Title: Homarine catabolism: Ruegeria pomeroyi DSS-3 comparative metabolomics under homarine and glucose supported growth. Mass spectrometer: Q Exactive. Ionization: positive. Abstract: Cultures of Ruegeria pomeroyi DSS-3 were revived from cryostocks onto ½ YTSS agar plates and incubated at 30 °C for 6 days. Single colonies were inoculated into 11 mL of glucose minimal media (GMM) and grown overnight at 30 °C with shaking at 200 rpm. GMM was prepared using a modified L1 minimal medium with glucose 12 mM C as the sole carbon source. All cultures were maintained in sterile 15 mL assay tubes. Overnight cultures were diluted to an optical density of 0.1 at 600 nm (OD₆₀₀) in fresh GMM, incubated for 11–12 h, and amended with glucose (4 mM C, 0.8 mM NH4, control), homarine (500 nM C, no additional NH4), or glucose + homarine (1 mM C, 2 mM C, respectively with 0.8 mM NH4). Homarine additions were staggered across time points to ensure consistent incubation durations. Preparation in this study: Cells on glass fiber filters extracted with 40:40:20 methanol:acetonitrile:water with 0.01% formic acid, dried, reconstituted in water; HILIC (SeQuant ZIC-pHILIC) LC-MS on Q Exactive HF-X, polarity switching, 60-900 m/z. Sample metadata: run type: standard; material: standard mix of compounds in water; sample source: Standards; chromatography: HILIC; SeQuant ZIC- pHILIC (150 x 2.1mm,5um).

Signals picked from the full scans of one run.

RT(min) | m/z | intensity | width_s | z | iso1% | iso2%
14.42 | 398.9104 | 2.5e4 | 28 | - | - | -
14.42 | 262.8879 | 2.4e4 | 20 | - | - | -
14.42 | 386.9312 | 2.3e4 | 23 | - | - | -
14.44 | 401.8692 | 4.5e4 | 15 | - | - | -
14.44 | 516.8505 | 2.0e4 | 28 | - | - | -
14.45 | 384.9342 | 4.8e4 | 25 | - | - | -
14.45 | 442.8831 | 3.6e4 | 18 | - | - | -
14.45 | 323.9477 | 2.1e4 | 20 | - | - | -
14.47 | 94.5458 | 5.9e4 | 12 | - | - | -
14.47 | 420.3319 | 2.5e4 | 95 | - | - | -
14.48 | 303.9018 | 3.5e4 | 14 | - | - | -
14.48 | 299.9811 | 3.3e4 | 35 | - | - | -
14.48 | 242.9898 | 2.6e4 | 25 | - | - | -
14.50 | 164.9206 | 3.5e4 | 39 | - | - | -
14.50 | 240.9568 | 2.7e4 | 30 | - | - | -
14.50 | 406.9161 | 2.5e4 | 19 | - | - | -
14.50 | 344.9282 | 2.1e4 | 14 | - | - | -
14.50 | 344.9159 | 1.9e4 | 11 | - | - | -
14.50 | 340.9591 | 1.8e4 | 31 | - | - | -
14.52 | 282.9696 | 9.3e4 | 39 | 1 | 26 | -
14.52 | 284.0037 | 5.5e4 | 34 | - | - | -
14.52 | 348.9673 | 4.7e4 | 35 | 1 | 36 | 34
14.52 | 266.0056 | 3.2e4 | 31 | - | - | -
14.52 | 95.0495 | 2.7e4 | 8 | - | - | -
14.52 | 286.0009 | 1.9e4 | 34 | - | - | -
14.53 | 223.9450 | 7.0e4 | 40 | - | - | -
14.55 | 222.9111 | 2.3e4 | 56 | - | - | -
14.56 | 353.9975 | 1.9e4 | 12 | - | - | -
14.56 | 241.9431 | 1.9e4 | 40 | - | - | -
14.58 | 284.9669 | 3.3e4 | 21 | - | - | -
14.59 | 95.0496 | 2.4e4 | 11 | - | - | -
14.61 | 298.9470 | 3.5e4 | 32 | - | - | -
14.63 | 256.0302 | 5.0e4 | 18 | - | - | -
14.63 | 165.0639 | 3.3e4 | 6 | - | - | -
14.65 | 274.0407 | 2.5e4 | 15 | - | - | -
14.66 | 130.9667 | 2.1e4 | 7 | - | - | -
14.68 | 141.0004 | 5.7e4 | 21 | - | - | -
14.68 | 278.0121 | 2.6e4 | 25 | - | - | -
14.70 | 315.0673 | 2.8e4 | 20 | - | - | -
14.74 | 141.0002 | 4.9e4 | 4 | - | - | -
14.74 | 94.5462 | 4.7e4 | 20 | - | - | -
14.76 | 136.1121 | 1.4e5 | 68 | - | - | -
14.76 | 107.0607 | 2.0e4 | 31 | - | - | -
14.78 | 95.0494 | 2.6e4 | 8 | - | - | -
14.78 | 273.0026 | 2.1e4 | 16 | - | - | -
14.84 | 225.9796 | 2.0e4 | 15 | - | - | -
14.86 | 281.9356 | 3.3e4 | 75 | - | - | -
14.86 | 95.0495 | 2.8e4 | 13 | - | - | -
14.92 | 63.0642 | 2.5e4 | 68 | - | - | -
14.94 | 86.0970 | 2.0e4 | 53 | - | - | -
14.97 | 228.2323 | 2.3e4 | 59 | - | - | -
14.97 | 78.9563 | 2.0e4 | 35 | - | - | -
14.97 | 164.1071 | 1.8e4 | 13 | - | - | -
14.99 | 94.5460 | 5.8e4 | 19 | - | - | -
15.10 | 95.0495 | 3.4e4 | 7 | - | - | -
15.10 | 212.1435 | 1.9e4 | 31 | - | - | -
15.11 | 141.0004 | 6.2e4 | 29 | - | - | -
15.13 | 88.0763 | 1.4e5 | 85 | - | - | -
15.14 | 117.0661 | 1.4e5 | 5 | - | - | -
15.14 | 73.0767 | 1.3e5 | 5 | - | - | -
15.14 | 89.0715 | 1.2e5 | 4 | - | - | -
15.14 | 126.1027 | 1.1e5 | 8 | - | - | -
15.14 | 69.0455 | 1.1e5 | 4 | - | - | -
15.14 | 85.0766 | 1.0e5 | 4 | - | - | -
15.14 | 103.0870 | 8.8e4 | 4 | - | - | -
15.14 | 76.0764 | 8.4e4 | 4 | - | - | -
15.14 | 131.0816 | 7.2e4 | 8 | - | - | -
15.14 | 115.0869 | 6.6e4 | 4 | - | - | -
15.14 | 94.5458 | 6.5e4 | 24 | - | - | -
15.14 | 114.0665 | 6.5e4 | 4 | - | - | -
15.14 | 111.0920 | 6.2e4 | 4 | - | - | -
15.14 | 128.0820 | 5.9e4 | 4 | - | - | -
15.14 | 100.0510 | 5.6e4 | 5 | - | - | -
15.14 | 100.0874 | 5.2e4 | 4 | - | - | -
15.14 | 117.1025 | 5.1e4 | 8 | - | - | -
15.14 | 124.0871 | 4.6e4 | 48 | - | - | -
15.14 | 127.0868 | 4.0e4 | 10 | - | - | -
15.14 | 132.0768 | 3.7e4 | 4 | - | - | -
15.14 | 130.0612 | 2.9e4 | 4 | - | - | -
15.14 | 133.0616 | 2.4e4 | 5 | - | - | -
15.14 | 92.0712 | 2.1e4 | 69 | - | - | -
15.14 | 226.1591 | 2.1e4 | 38 | - | - | -
15.14 | 97.0653 | 1.9e4 | 32 | - | - | -
15.19 | 640.0453 | 7.1e4 | 15 | 1 | 22 | -
15.21 | 272.0989 | 3.2e4 | 28 | - | - | -
15.21 | 158.0150 | 2.1e4 | 83 | - | - | -
15.24 | 95.0496 | 3.0e4 | 15 | - | - | -
15.25 | 149.0597 | 2.1e4 | 106 | - | - | -
15.30 | 140.0818 | 1.6e5 | 4 | - | - | -
15.30 | 111.0920 | 1.5e5 | 4 | - | - | -
15.30 | 85.0766 | 1.5e5 | 4 | - | - | -
15.30 | 99.0557 | 1.4e5 | 4 | - | - | -
15.30 | 89.0351 | 1.3e5 | 6 | - | - | -
15.30 | 112.0872 | 1.3e5 | 4 | - | - | -
15.30 | 115.0869 | 1.2e5 | 7 | - | - | -
15.30 | 91.0508 | 1.2e5 | 4 | - | - | -
15.30 | 146.1175 | 1.2e5 | 4 | - | - | -
15.30 | 113.0713 | 1.1e5 | 4 | - | - | -
15.30 | 114.0665 | 1.1e5 | 4 | - | - | -
15.30 | 126.0663 | 1.1e5 | 4 | - | - | -
15.30 | 76.0764 | 1.0e5 | 4 | - | - | -
15.30 | 100.0510 | 1.0e5 | 5 | - | - | -
15.30 | 100.0874 | 9.2e4 | 4 | - | - | -
15.30 | 124.0871 | 8.0e4 | 4 | - | - | -
15.30 | 84.0562 | 7.2e4 | 6 | - | - | -
15.30 | 143.0815 | 6.9e4 | 5 | - | - | -
15.30 | 99.0921 | 6.7e4 | 4 | - | - | -
15.30 | 129.0660 | 6.6e4 | 4 | - | - | -
15.30 | 104.1074 | 6.5e4 | 4 | - | - | -
15.30 | 162.0087 | 6.0e4 | 4 | - | - | -
15.30 | 154.0975 | 6.0e4 | 5 | - | - | -
15.30 | 127.0867 | 6.0e4 | 4 | - | - | -
15.30 | 130.0612 | 5.5e4 | 5 | - | - | -
15.30 | 138.0663 | 4.9e4 | 5 | - | - | -
15.30 | 88.0511 | 4.9e4 | 4 | - | - | -
15.30 | 167.0928 | 4.7e4 | 8 | - | - | -
15.30 | 136.0870 | 4.1e4 | 4 | - | - | -
15.30 | 115.0505 | 3.9e4 | 6 | - | - | -
15.30 | 127.0503 | 3.9e4 | 4 | - | - | -
15.30 | 108.0559 | 3.8e4 | 6 | - | - | -
15.30 | 152.0819 | 3.7e4 | 7 | - | - | -
15.30 | 96.0561 | 3.3e4 | 5 | - | - | -
15.30 | 85.0402 | 3.2e4 | 8 | - | - | -
15.30 | 113.0460 | 3.2e4 | 4 | - | - | -
15.30 | 84.0450 | 3.2e4 | 3 | - | - | -
15.30 | 153.0771 | 2.9e4 | 6 | - | - | -
15.30 | 157.0972 | 2.9e4 | 6 | - | - | -
15.30 | 72.0451 | 2.9e4 | 24 | - | - | -
15.30 | 119.0833 | 2.8e4 | 14 | - | - | -
15.30 | 133.0614 | 2.7e4 | 4 | - | - | -
15.30 | 195.1228 | 2.5e4 | 29 | - | - | -
15.30 | 149.0823 | 2.2e4 | 17 | - | - | -
15.30 | 144.1020 | 1.9e4 | 24 | - | - | -
15.30 | 208.0394 | 1.9e4 | 15 | - | - | -
15.33 | 199.1693 | 2.6e4 | 19 | - | - | -
15.43 | 118.0352 | 1.8e4 | 41 | - | - | -
15.55 | 167.0615 | 1.8e4 | 13 | - | - | -
15.57 | 88.1127 | 4.6e4 | 353 | - | - | -
15.58 | 165.0639 | 4.3e4 | 69 | - | - | -
15.58 | 307.9563 | 1.9e4 | 38 | - | - | -
15.61 | 164.0336 | 2.5e4 | 24 | - | - | -
15.63 | 94.5462 | 5.4e4 | 33 | - | - | -
15.64 | 95.0494 | 2.6e4 | 4 | - | - | -
15.68 | 171.1379 | 2.4e4 | 79 | - | - | -
15.68 | 439.9941 | 2.1e4 | 11 | - | - | -
15.68 | 222.9526 | 2.0e4 | 48 | - | - | -
15.71 | 95.0495 | 3.0e4 | 4 | - | - | -
15.72 | 82.0532 | 2.0e4 | 24 | - | - | -
15.74 | 183.0817 | 1.8e4 | 11 | - | - | -
15.86 | 94.5459 | 5.3e4 | 14 | - | - | -
15.86 | 586.9932 | 2.5e4 | 27 | - | - | -
15.86 | 193.1588 | 1.9e4 | 130 | - | - | -
15.88 | 188.1282 | 2.2e4 | 18 | - | - | -
15.94 | 95.0496 | 3.4e4 | 17 | - | - | -
15.96 | 562.9937 | 2.0e4 | 23 | - | - | -
15.97 | 94.5458 | 6.2e4 | 14 | - | - | -
15.97 | 523.8951 | 2.1e4 | 44 | - | - | -
15.99 | 73.5325 | 2.9e4 | 20 | - | - | -
16.00 | 118.0352 | 2.3e4 | 25 | - | - | -
16.00 | 98.9951 | 1.8e4 | 42 | - | - | -
16.02 | 78.9563 | 2.2e4 | 36 | - | - | -
16.02 | 275.0910 | 2.1e4 | 102 | - | - | -
16.07 | 136.9463 | 2.0e4 | 17 | - | - | -
16.07 | 563.9770 | 1.9e4 | 45 | - | - | -
16.10 | 73.0767 | 1.5e5 | 4 | - | - | -
16.10 | 69.0454 | 1.4e5 | 4 | - | - | -
16.10 | 102.0666 | 1.4e5 | 4 | - | - | -
16.10 | 117.0662 | 1.1e5 | 4 | - | - | -
16.10 | 103.0870 | 1.0e5 | 4 | - | - | -
16.10 | 89.0715 | 9.7e4 | 4 | - | - | -
16.10 | 114.5586 | 8.8e4 | 218 | - | - | -
16.10 | 89.0351 | 8.6e4 | 7 | - | - | -
16.10 | 85.0766 | 8.2e4 | 6 | - | - | -
16.10 | 126.1027 | 7.6e4 | 7 | - | - | -
16.10 | 115.0869 | 7.4e4 | 4 | - | - | -
16.10 | 104.1074 | 7.3e4 | 4 | - | - | -
16.10 | 76.0764 | 6.7e4 | 6 | - | - | -
16.10 | 111.0920 | 6.3e4 | 4 | - | - | -
16.10 | 114.0665 | 5.9e4 | 4 | - | - | -
16.10 | 100.0874 | 5.8e4 | 4 | - | - | -
16.10 | 117.1025 | 5.5e4 | 8 | - | - | -
16.10 | 131.0816 | 4.9e4 | 4 | - | - | -
16.10 | 132.0768 | 3.7e4 | 7 | - | - | -
16.10 | 144.0768 | 3.6e4 | 7 | - | - | -
16.10 | 154.0976 | 3.5e4 | 7 | - | - | -
16.10 | 60.0564 | 2.9e4 | 50 | - | - | -
16.10 | 85.0402 | 2.2e4 | 10 | - | - | -
16.12 | 95.0496 | 3.6e4 | 11 | - | - | -
16.15 | 144.1020 | 1.8e4 | 49 | - | - | -
16.16 | 360.1803 | 2.2e4 | 62 | - | - | -
16.16 | 155.1067 | 1.8e4 | 4 | - | - | -
16.20 | 221.0711 | 2.1e4 | 10 | - | - | -
16.26 | 82.5377 | 1.8e4 | 23 | - | - | -
16.27 | 72.0815 | 1.3e5 | 28 | - | - | -
16.27 | 70.0658 | 8.3e4 | 15 | - | - | -
16.27 | 141.0005 | 8.2e4 | 86 | - | - | -
16.27 | 81.0454 | 7.1e4 | 159 | - | - | -
16.27 | 94.5458 | 5.1e4 | 18 | - | - | -
16.27 | 95.0496 | 3.5e4 | 7 | - | - | -
16.27 | 86.0970 | 2.2e4 | 15 | - | - | -
